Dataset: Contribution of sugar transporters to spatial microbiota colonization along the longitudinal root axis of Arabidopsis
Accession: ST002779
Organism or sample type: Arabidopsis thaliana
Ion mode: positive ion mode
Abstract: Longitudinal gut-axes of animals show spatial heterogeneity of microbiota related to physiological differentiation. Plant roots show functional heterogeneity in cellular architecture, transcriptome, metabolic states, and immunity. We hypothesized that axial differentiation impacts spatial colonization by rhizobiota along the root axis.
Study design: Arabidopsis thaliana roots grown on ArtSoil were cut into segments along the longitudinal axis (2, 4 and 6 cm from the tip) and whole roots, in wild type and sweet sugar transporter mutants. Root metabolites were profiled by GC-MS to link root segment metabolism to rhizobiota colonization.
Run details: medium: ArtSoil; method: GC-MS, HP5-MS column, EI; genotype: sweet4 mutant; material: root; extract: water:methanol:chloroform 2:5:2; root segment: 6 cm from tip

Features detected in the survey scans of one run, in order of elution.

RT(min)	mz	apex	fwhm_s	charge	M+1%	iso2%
11.15	142.1	8.4e3	2	-	-	-
11.15	146.1	4.2e3	1	-	-	-
11.15	102.0	3.3e3	2	-	-	-
11.15	289.1	2.6e3	2	-	-	-
11.15	267.0	4.9e3	2	-	-	-
11.16	369.2	2.8e3	2	1	29	16
11.16	349.1	2.6e3	2	1	29	-
11.17	205.0	4.4e3	2	-	-	-
11.17	222.1	2.6e3	2	-	-	-
11.18	221.1	9.0e3	2	-	-	-
11.18	341.0	3.8e3	2	1	35	-
11.18	355.1	2.8e3	2	-	-	-
11.20	114.0	3.6e3	2	-	-	-
11.20	103.0	8.0e3	3	-	-	-
11.20	216.1	5.5e3	2	-	-	-
11.20	144.1	4.3e3	2	-	-	-
11.22	128.1	1.4e4	2	-	-	-
11.23	348.1	4.1e3	2	-	-	-
11.23	208.0	3.1e3	3	-	-	-
11.23	317.1	2.8e3	2	-	-	-
11.23	293.1	4.6e3	2	-	-	-
11.24	190.0	5.0e3	2	-	-	-
11.24	117.0	1.9e4	2	1	15	19
11.24	216.1	1.4e4	2	-	-	-
11.24	189.1	9.1e3	2	-	-	-
11.24	292.1	8.1e3	2	-	-	-
11.24	70.0	7.4e3	2	-	-	-
11.24	163.1	7.4e3	2	-	-	-
11.24	132.0	6.6e3	3	-	-	-
11.24	115.0	5.5e3	3	-	-	-
11.24	349.1	4.9e3	2	1	37	-
11.24	245.0	4.8e3	2	-	-	-
11.24	244.0	4.5e3	2	-	-	-
11.24	221.1	3.9e3	2	-	-	-
11.24	205.1	3.5e3	2	-	-	-
11.24	160.0	3.3e3	2	-	-	-
11.25	133.0	1.8e4	3	-	-	-
11.25	306.1	1.3e4	2	1	31	15
11.25	334.1	8.4e3	2	1	32	15
11.25	142.1	7.7e3	2	-	-	-
